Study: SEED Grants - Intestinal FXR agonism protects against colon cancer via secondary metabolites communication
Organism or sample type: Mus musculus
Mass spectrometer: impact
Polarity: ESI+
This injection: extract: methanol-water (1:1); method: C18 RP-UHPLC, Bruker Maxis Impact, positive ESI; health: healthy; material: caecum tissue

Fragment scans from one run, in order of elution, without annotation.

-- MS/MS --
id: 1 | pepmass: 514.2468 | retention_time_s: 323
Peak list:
257.141 = 0.03
227.121 = 0.01
226.117 = 0.15
225.114 = 1.00
224.108 = 0.06
211.135 = 0.02
197.119 = 0.01
184.088 = 0.07
183.103 = 0.30
182.096 = 0.02

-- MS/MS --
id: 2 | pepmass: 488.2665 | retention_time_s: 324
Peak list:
276.161 = 0.06
274.144 = 0.06
214.117 = 0.18
213.114 = 1.00
212.107 = 0.09
198.090 = 0.05
185.119 = 0.05
183.103 = 0.04
149.082 = 0.06
148.076 = 0.18

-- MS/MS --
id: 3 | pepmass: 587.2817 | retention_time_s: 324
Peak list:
570.202 = 0.05
558.022 = 0.06
554.276 = 0.10
279.125 = 0.09
243.106 = 0.06
212.138 = 0.20
211.135 = 1.00
210.128 = 0.08
207.104 = 0.23
183.104 = 0.06

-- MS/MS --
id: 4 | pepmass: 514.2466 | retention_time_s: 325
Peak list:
226.117 = 0.04
225.114 = 0.31
212.138 = 0.16
211.134 = 1.00
210.128 = 0.04
198.122 = 0.03
197.119 = 0.16
196.110 = 0.02
184.089 = 0.03
183.103 = 0.10

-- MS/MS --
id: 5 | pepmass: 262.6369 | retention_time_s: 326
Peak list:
237.145 = 0.10
236.141 = 0.46
235.134 = 0.40
221.119 = 0.22
220.111 = 0.18
208.107 = 0.18
207.103 = 1.00
206.096 = 0.16
179.083 = 0.09
118.071 = 0.24

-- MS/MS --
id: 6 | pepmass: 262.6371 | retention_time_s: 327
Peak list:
236.142 = 0.48
235.134 = 0.37
221.118 = 0.28
220.111 = 0.21
208.107 = 0.20
207.103 = 1.00
206.095 = 0.14
205.087 = 0.08
179.084 = 0.11
118.072 = 0.28

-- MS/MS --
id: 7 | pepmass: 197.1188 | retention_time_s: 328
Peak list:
197.119 = 0.96
183.099 = 0.15
182.093 = 0.57
181.090 = 0.28
179.079 = 0.07
169.097 = 0.10
167.081 = 0.11
166.080 = 0.08
155.084 = 1.00
154.078 = 0.11

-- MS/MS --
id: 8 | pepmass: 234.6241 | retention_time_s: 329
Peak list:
200.076 = 0.10
199.073 = 0.05
198.126 = 0.10
197.119 = 0.37
184.108 = 0.14
183.150 = 0.06
183.102 = 1.00
182.095 = 0.25
181.088 = 0.15
166.077 = 0.11

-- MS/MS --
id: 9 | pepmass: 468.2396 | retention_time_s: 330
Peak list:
468.238 = 0.01
199.123 = 0.01
198.122 = 0.15
197.119 = 1.00
196.112 = 0.07
195.103 = 0.01
184.105 = 0.01
183.103 = 0.11
182.095 = 0.03
181.088 = 0.01

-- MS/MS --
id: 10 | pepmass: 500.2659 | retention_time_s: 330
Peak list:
500.267 = 0.58
387.169 = 0.07
374.198 = 0.21
227.130 = 0.12
212.140 = 0.25
211.134 = 1.00
210.127 = 0.07
198.123 = 0.14
197.118 = 0.88
183.104 = 0.08

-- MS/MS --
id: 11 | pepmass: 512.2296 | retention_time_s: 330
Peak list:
273.133 = 0.06
272.128 = 0.39
241.109 = 0.37
225.113 = 0.14
211.132 = 0.16
199.097 = 0.20
198.123 = 0.15
197.119 = 1.00
183.101 = 0.10
109.064 = 0.17

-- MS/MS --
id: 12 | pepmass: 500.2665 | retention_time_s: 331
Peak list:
500.266 = 0.42
387.170 = 0.05
375.201 = 0.05
374.197 = 0.20
227.092 = 0.05
212.140 = 0.25
211.134 = 1.00
210.127 = 0.07
198.124 = 0.15
197.119 = 0.68

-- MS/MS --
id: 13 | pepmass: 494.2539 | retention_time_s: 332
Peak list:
494.248 = 0.29
492.240 = 1.00
252.101 = 0.08
222.124 = 0.16
221.118 = 0.56
220.110 = 0.63
219.103 = 0.18
211.136 = 0.06
197.118 = 0.05
183.104 = 0.09

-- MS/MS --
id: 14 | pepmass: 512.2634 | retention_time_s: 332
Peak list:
272.124 = 0.05
241.107 = 0.19
225.111 = 0.06
219.061 = 0.07
211.135 = 0.33
199.096 = 0.05
198.122 = 0.12
197.119 = 1.00
196.113 = 0.08
183.102 = 0.10

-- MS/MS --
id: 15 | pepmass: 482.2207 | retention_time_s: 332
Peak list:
479.227 = 0.02
212.138 = 0.02
212.101 = 0.17
211.098 = 1.00
210.091 = 0.06
198.121 = 0.02
197.120 = 0.04
184.088 = 0.08
183.103 = 0.15
182.096 = 0.02

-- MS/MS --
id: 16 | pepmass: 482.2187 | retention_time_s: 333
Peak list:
213.102 = 0.01
212.139 = 0.02
212.102 = 0.15
211.098 = 1.00
210.093 = 0.07
198.120 = 0.02
197.119 = 0.05
185.090 = 0.01
184.087 = 0.06
183.103 = 0.20

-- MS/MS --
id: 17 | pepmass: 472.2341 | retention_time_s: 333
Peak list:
468.203 = 0.02
274.145 = 0.01
200.080 = 0.01
199.096 = 0.03
198.122 = 0.03
197.119 = 0.10
184.106 = 0.15
183.103 = 1.00
182.096 = 0.08
166.079 = 0.01

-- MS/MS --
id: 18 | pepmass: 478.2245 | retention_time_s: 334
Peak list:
478.222 = 0.23
212.141 = 0.09
211.134 = 0.59
211.097 = 0.36
210.093 = 0.16
198.124 = 0.14
197.119 = 1.00
184.113 = 0.08
183.102 = 0.35
133.105 = 0.05

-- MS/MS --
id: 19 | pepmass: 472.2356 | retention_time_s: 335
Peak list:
468.199 = 0.01
199.098 = 0.03
198.123 = 0.02
197.118 = 0.11
190.095 = 0.01
184.107 = 0.11
183.103 = 1.00
182.097 = 0.05
181.087 = 0.01

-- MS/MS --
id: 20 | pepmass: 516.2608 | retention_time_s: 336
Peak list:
242.112 = 0.16
241.109 = 1.00
240.101 = 0.10
212.137 = 0.04
211.134 = 0.20
200.100 = 0.08
199.098 = 0.61
198.092 = 0.07
197.118 = 0.04
179.092 = 0.02

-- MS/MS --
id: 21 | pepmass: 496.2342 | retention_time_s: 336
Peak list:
494.255 = 0.02
227.120 = 0.03
226.116 = 0.16
225.113 = 1.00
224.106 = 0.05
221.117 = 0.04
211.134 = 0.06
197.118 = 0.09
184.087 = 0.13
183.103 = 0.56

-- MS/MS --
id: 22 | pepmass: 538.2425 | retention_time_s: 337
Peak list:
398.198 = 0.22
396.186 = 0.19
263.058 = 0.37
253.145 = 0.13
250.157 = 0.28
249.150 = 0.96
236.143 = 0.32
235.135 = 1.00
234.126 = 0.18
183.102 = 0.22

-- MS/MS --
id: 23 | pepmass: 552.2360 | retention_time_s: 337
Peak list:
282.141 = 0.13
281.139 = 1.00
279.097 = 0.39
267.158 = 0.09
263.163 = 0.13
249.148 = 0.08
235.132 = 0.17
196.108 = 0.13
183.103 = 0.13
182.081 = 0.07

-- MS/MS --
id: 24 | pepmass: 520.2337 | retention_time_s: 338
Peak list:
520.234 = 0.18
396.181 = 0.07
395.178 = 0.05
268.131 = 0.04
251.129 = 0.05
237.146 = 0.04
236.140 = 0.34
235.134 = 1.00
234.127 = 0.14
220.110 = 0.09

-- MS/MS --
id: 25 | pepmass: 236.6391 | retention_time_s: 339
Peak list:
197.118 = 0.11
196.112 = 0.03
184.107 = 0.13
183.103 = 1.00
182.096 = 0.36
181.086 = 0.03
169.089 = 0.03
167.073 = 0.02
166.076 = 0.04
120.080 = 0.04

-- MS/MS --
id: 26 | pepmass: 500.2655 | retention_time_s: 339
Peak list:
500.265 = 0.16
274.143 = 0.06
228.132 = 0.14
227.129 = 1.00
226.123 = 0.05
213.108 = 0.05
212.105 = 0.32
211.099 = 0.03
164.070 = 0.01
146.059 = 0.02

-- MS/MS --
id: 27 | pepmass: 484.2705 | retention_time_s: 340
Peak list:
484.270 = 0.12
212.138 = 0.15
211.134 = 1.00
210.128 = 0.06
209.117 = 0.02
197.118 = 0.02
196.111 = 0.03
184.106 = 0.09
183.103 = 0.63
182.097 = 0.07

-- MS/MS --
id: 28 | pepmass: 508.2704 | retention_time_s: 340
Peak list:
508.271 = 0.73
506.255 = 0.13
268.132 = 0.07
237.144 = 0.10
236.140 = 0.55
235.134 = 1.00
234.127 = 0.13
221.119 = 0.04
220.112 = 0.06
211.135 = 0.02

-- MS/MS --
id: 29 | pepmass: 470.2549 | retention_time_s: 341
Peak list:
470.255 = 0.07
199.125 = 0.02
198.121 = 0.30
197.119 = 1.00
196.112 = 0.07
195.103 = 0.01
184.106 = 0.02
183.103 = 0.13
182.095 = 0.02
159.067 = 0.01

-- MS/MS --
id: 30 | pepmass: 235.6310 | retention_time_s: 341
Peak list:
198.123 = 0.07
197.118 = 0.35
196.111 = 0.03
184.105 = 0.15
183.103 = 1.00
182.095 = 0.10
181.086 = 0.05
166.076 = 0.05
163.062 = 0.04
146.060 = 0.03

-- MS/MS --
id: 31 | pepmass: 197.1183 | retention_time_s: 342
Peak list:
197.119 = 1.00
195.103 = 0.08
183.097 = 0.09
182.094 = 0.53
181.088 = 0.23
180.079 = 0.06
166.077 = 0.11
156.088 = 0.08
155.084 = 0.49
154.077 = 0.13

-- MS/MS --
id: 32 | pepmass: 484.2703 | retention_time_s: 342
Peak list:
212.101 = 0.12
211.133 = 0.05
211.098 = 1.00
210.090 = 0.10
197.119 = 0.20
196.114 = 0.02
184.086 = 0.05
183.103 = 0.13
182.095 = 0.02
179.091 = 0.03

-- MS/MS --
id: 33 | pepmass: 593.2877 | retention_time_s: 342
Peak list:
593.289 = 0.52
576.257 = 0.17
520.278 = 0.21
321.141 = 0.21
320.151 = 0.53
319.120 = 0.14
305.158 = 0.32
304.155 = 1.00
302.140 = 0.16
197.117 = 0.27

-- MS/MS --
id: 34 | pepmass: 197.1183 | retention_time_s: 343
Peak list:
197.118 = 1.00
195.104 = 0.11
183.097 = 0.07
182.094 = 0.62
181.087 = 0.30
166.076 = 0.11
156.088 = 0.10
155.084 = 0.63
154.076 = 0.20
153.068 = 0.07

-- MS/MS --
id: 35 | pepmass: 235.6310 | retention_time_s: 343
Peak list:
198.123 = 0.07
197.118 = 0.32
196.111 = 0.03
184.106 = 0.15
183.102 = 1.00
182.095 = 0.13
181.087 = 0.05
169.089 = 0.03
166.076 = 0.04
163.063 = 0.05

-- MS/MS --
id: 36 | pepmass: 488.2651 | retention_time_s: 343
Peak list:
213.104 = 0.13
212.101 = 0.86
211.098 = 1.00
198.121 = 0.03
197.118 = 0.22
196.114 = 0.02
185.091 = 0.06
184.106 = 0.10
184.090 = 0.07
183.103 = 0.14

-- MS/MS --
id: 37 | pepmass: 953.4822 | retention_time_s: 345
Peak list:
506.215 = 0.05
484.237 = 0.04
470.250 = 0.04
212.100 = 0.04
211.135 = 0.02
211.098 = 0.27
198.121 = 0.16
197.119 = 1.00
196.112 = 0.08
183.102 = 0.08

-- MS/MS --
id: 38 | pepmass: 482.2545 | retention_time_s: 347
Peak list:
482.254 = 0.54
467.229 = 0.05
277.181 = 0.04
212.138 = 0.18
211.134 = 1.00
211.098 = 0.14
210.127 = 0.06
198.122 = 0.13
197.118 = 0.89
196.112 = 0.13

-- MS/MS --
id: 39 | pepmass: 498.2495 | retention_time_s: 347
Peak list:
226.116 = 0.15
225.113 = 1.00
224.107 = 0.04
185.090 = 0.01
184.087 = 0.08
183.102 = 0.33
182.097 = 0.02

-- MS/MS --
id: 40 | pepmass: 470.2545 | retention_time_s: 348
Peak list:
470.254 = 0.03
199.096 = 0.03
198.123 = 0.13
197.118 = 1.00
196.109 = 0.04
184.105 = 0.05
184.076 = 0.07
183.103 = 0.81
182.097 = 0.07
181.088 = 0.02

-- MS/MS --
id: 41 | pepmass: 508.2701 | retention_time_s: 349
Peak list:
508.270 = 1.00
268.131 = 0.04
237.144 = 0.08
237.114 = 0.02
236.140 = 0.54
235.134 = 0.97
234.127 = 0.07
221.116 = 0.02
220.110 = 0.06

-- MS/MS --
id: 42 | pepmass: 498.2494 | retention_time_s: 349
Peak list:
226.116 = 0.14
225.113 = 1.00
224.106 = 0.06
185.091 = 0.01
184.087 = 0.09
183.102 = 0.36
182.095 = 0.04

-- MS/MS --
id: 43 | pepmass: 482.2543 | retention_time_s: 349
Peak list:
482.254 = 0.46
467.227 = 0.04
277.179 = 0.02
212.139 = 0.15
211.134 = 0.92
211.097 = 0.06
210.128 = 0.07
198.122 = 0.11
197.118 = 1.00
196.112 = 0.14

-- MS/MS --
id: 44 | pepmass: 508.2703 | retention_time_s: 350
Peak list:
508.270 = 0.89
268.130 = 0.06
237.145 = 0.09
237.113 = 0.02
236.140 = 0.56
235.134 = 1.00
234.126 = 0.08
233.120 = 0.01
221.117 = 0.02
220.111 = 0.06

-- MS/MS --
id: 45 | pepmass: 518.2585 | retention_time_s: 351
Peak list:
426.266 = 0.01
235.130 = 0.02
212.137 = 0.01
211.135 = 0.03
198.120 = 0.12
197.118 = 1.00
196.112 = 0.11
183.101 = 0.04
182.096 = 0.02

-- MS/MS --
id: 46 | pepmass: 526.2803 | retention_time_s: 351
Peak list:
526.280 = 0.08
524.267 = 0.24
255.124 = 0.11
251.128 = 0.16
236.138 = 0.21
235.133 = 0.51
212.137 = 0.11
211.134 = 1.00
197.117 = 0.16
183.101 = 0.09

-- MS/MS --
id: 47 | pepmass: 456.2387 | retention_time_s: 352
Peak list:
399.180 = 0.01
211.133 = 0.01
197.118 = 0.01
185.090 = 0.02
184.103 = 0.14
184.088 = 0.14
183.102 = 1.00
182.096 = 0.06

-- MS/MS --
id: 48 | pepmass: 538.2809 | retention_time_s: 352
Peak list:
538.280 = 1.00
487.353 = 0.06
282.147 = 0.05
251.158 = 0.07
250.156 = 0.33
249.149 = 0.85
248.141 = 0.07
235.133 = 0.10
234.124 = 0.06
183.101 = 0.06

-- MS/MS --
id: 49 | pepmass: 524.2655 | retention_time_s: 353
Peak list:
524.264 = 0.55
398.195 = 0.06
251.128 = 0.26
237.143 = 0.06
236.139 = 0.41
235.134 = 1.00
234.126 = 0.08
220.111 = 0.09
211.134 = 0.18
183.103 = 0.06

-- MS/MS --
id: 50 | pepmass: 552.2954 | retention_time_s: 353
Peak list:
552.296 = 1.00
522.255 = 0.06
281.138 = 0.07
265.177 = 0.05
264.171 = 0.16
263.164 = 0.65
262.155 = 0.08
235.132 = 0.23
197.120 = 0.07
183.101 = 0.08

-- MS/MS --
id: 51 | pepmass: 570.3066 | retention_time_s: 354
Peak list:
570.310 = 0.19
539.284 = 0.34
538.280 = 1.00
537.275 = 0.11
528.260 = 0.09
281.175 = 0.40
250.156 = 0.10
249.149 = 0.34
208.107 = 0.13
207.102 = 0.68

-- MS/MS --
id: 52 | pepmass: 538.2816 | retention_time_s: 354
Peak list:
538.284 = 0.34
252.133 = 0.11
251.128 = 1.00
250.155 = 0.12
250.122 = 0.09
249.149 = 0.18
236.104 = 0.23
235.135 = 0.17
183.103 = 0.18
146.062 = 0.11

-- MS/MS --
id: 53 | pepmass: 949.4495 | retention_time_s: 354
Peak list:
949.451 = 1.00
913.374 = 0.05
662.285 = 0.07
608.341 = 0.07
211.136 = 0.11
197.118 = 0.07
195.100 = 0.08
184.106 = 0.06
183.104 = 0.09
159.075 = 0.06

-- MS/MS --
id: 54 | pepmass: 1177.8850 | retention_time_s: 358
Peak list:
786.594 = 0.06
785.591 = 0.13
767.581 = 0.02
393.299 = 0.02
376.293 = 0.04
375.289 = 0.16
359.285 = 0.03
358.282 = 0.24
357.278 = 1.00
339.268 = 0.06

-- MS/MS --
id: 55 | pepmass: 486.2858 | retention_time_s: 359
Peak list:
486.285 = 0.36
484.271 = 0.02
472.265 = 0.02
471.260 = 0.02
212.138 = 0.11
211.134 = 0.57
210.128 = 0.04
198.122 = 0.13
197.118 = 1.00
196.112 = 0.14

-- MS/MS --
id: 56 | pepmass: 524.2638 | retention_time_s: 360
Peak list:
524.265 = 0.52
426.192 = 0.08
399.200 = 0.08
398.198 = 0.25
251.129 = 0.15
237.145 = 0.08
236.139 = 0.46
235.134 = 1.00
234.127 = 0.07
220.111 = 0.11

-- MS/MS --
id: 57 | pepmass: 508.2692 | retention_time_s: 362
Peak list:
508.270 = 0.96
506.253 = 0.14
237.145 = 0.08
236.141 = 0.60
235.134 = 1.00
234.128 = 0.11
233.056 = 0.09
220.112 = 0.07
212.136 = 0.08
211.133 = 0.34

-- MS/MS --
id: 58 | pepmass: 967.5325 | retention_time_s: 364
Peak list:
486.277 = 0.05
485.273 = 0.30
484.270 = 1.00
483.263 = 0.07
212.137 = 0.09
211.133 = 0.59
210.128 = 0.05
197.119 = 0.01

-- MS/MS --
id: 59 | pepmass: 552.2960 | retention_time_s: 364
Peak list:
552.296 = 1.00
522.249 = 0.07
296.162 = 0.03
264.171 = 0.23
263.165 = 0.46
262.158 = 0.05
235.135 = 0.07
234.127 = 0.04
207.101 = 0.04
183.102 = 0.03

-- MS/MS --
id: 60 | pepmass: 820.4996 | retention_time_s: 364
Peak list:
486.275 = 0.09
485.274 = 0.36
484.269 = 0.94
339.249 = 0.07
338.240 = 0.26
337.234 = 1.00
337.104 = 0.17
211.135 = 0.27
197.118 = 0.18
183.102 = 0.10
